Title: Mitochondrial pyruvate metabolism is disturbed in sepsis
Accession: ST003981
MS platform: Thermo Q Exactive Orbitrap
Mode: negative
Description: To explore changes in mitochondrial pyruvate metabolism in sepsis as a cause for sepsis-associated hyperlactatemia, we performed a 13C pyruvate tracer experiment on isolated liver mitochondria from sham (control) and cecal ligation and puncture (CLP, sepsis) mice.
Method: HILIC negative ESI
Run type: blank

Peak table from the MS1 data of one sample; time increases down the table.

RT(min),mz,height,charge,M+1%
33.04,792.574,3.9e5,-,-
33.04,527.407,3.4e5,-,-
33.04,519.391,3.3e5,-,-
33.05,407.309,4.7e5,-,-
33.06,523.412,3.9e5,-,-
33.07,424.389,8.5e5,1,32
33.07,592.506,3.4e5,-,-
33.09,393.293,7.2e5,-,-
33.10,469.437,1.5e6,1,30
33.11,585.348,3.8e5,-,-
33.11,586.517,3.7e5,-,-
33.12,393.293,8.0e5,-,-
33.13,85.030,9.2e5,-,-
33.14,407.307,3.7e5,-,-
33.15,213.074,7.1e5,-,-
33.16,212.080,5.7e5,-,-
33.16,483.281,5.0e5,-,-
33.16,157.016,3.3e5,-,-
33.18,411.358,3.9e5,-,-
33.18,527.443,1.3e6,1,30
33.18,526.459,1.0e6,-,-
33.18,556.506,4.1e5,-,-
33.19,403.306,1.3e6,-,-
33.19,492.405,8.4e5,1,33
33.20,471.380,4.3e5,-,-
33.22,283.251,5.8e5,-,-
33.24,112.002,6.1e5,-,-
33.25,283.254,1.1e6,-,-
33.26,75.009,2.1e6,-,-
33.26,508.350,7.1e5,-,-
33.26,674.396,3.9e5,-,-
33.27,466.437,3.6e5,-,-
33.28,481.330,2.4e6,-,-
33.28,212.080,6.4e5,-,-
33.28,502.414,3.8e5,-,-
33.29,615.539,7.0e6,-,-
33.29,570.522,1.7e6,1,41
33.29,673.394,8.3e5,-,-
33.29,319.239,6.6e5,-,-
33.29,527.462,3.7e5,-,-
33.29,102.056,3.2e5,-,-
33.30,343.283,5.9e5,-,-
33.30,687.578,5.5e5,1,49
33.30,407.282,3.7e5,-,-
33.31,629.555,2.3e6,1,41
33.31,546.477,4.6e5,-,-
33.31,379.250,4.3e5,-,-
33.31,157.016,3.4e5,-,-
33.32,616.542,2.8e6,1,20
33.32,729.624,2.6e6,1,52
33.32,807.601,1.1e6,1,64
33.32,70.818,4.4e5,-,-
33.32,366.269,3.8e5,-,-
33.33,567.536,3.7e6,1,42
33.33,329.268,8.5e5,-,-
33.33,589.518,6.7e5,1,44
33.33,493.338,6.1e5,-,-
33.33,561.305,6.0e5,-,-
33.33,445.316,3.7e5,-,-
33.33,503.398,3.6e5,-,-
33.33,573.324,3.2e5,-,-
33.34,283.255,1.9e6,-,-
33.34,393.266,7.9e5,-,-
33.34,393.292,7.5e5,-,-
33.34,921.685,3.9e5,1,69
33.35,309.290,5.0e5,-,-
33.36,283.273,1.5e6,-,-
33.37,316.260,3.9e5,-,-
33.38,85.029,9.5e5,-,-
33.38,214.079,4.1e5,-,-
33.39,631.347,3.5e5,-,-
33.39,486.391,3.4e5,-,-
33.39,382.262,3.3e5,-,-
33.39,510.500,5.7e5,-,-
33.40,675.390,4.0e5,1,54
33.41,214.070,4.2e6,-,-
33.41,482.334,6.4e5,-,-
33.41,147.030,5.1e5,-,-
33.41,378.280,3.6e5,-,-
33.42,213.078,9.9e6,-,-
33.43,353.340,4.7e5,-,-
33.43,283.275,4.2e5,-,-
33.44,365.266,1.5e6,-,-
33.44,323.294,5.1e5,-,-
33.45,284.260,5.2e5,-,-
33.49,429.369,1.5e6,-,-
33.49,210.059,4.4e5,-,-
33.49,369.347,4.1e5,-,-
33.50,212.070,7.0e5,-,-
33.50,407.310,4.1e5,-,-
33.53,85.029,8.5e5,-,-
33.53,407.309,4.7e5,-,-
33.55,346.284,1.7e6,1,10
33.55,393.293,6.7e5,-,-
33.55,212.080,5.7e5,-,-
33.56,504.430,5.1e5,-,-
33.56,430.372,3.9e5,-,-
33.57,529.478,9.0e5,-,-
33.57,212.070,8.8e5,-,-
33.57,147.030,5.5e5,-,-
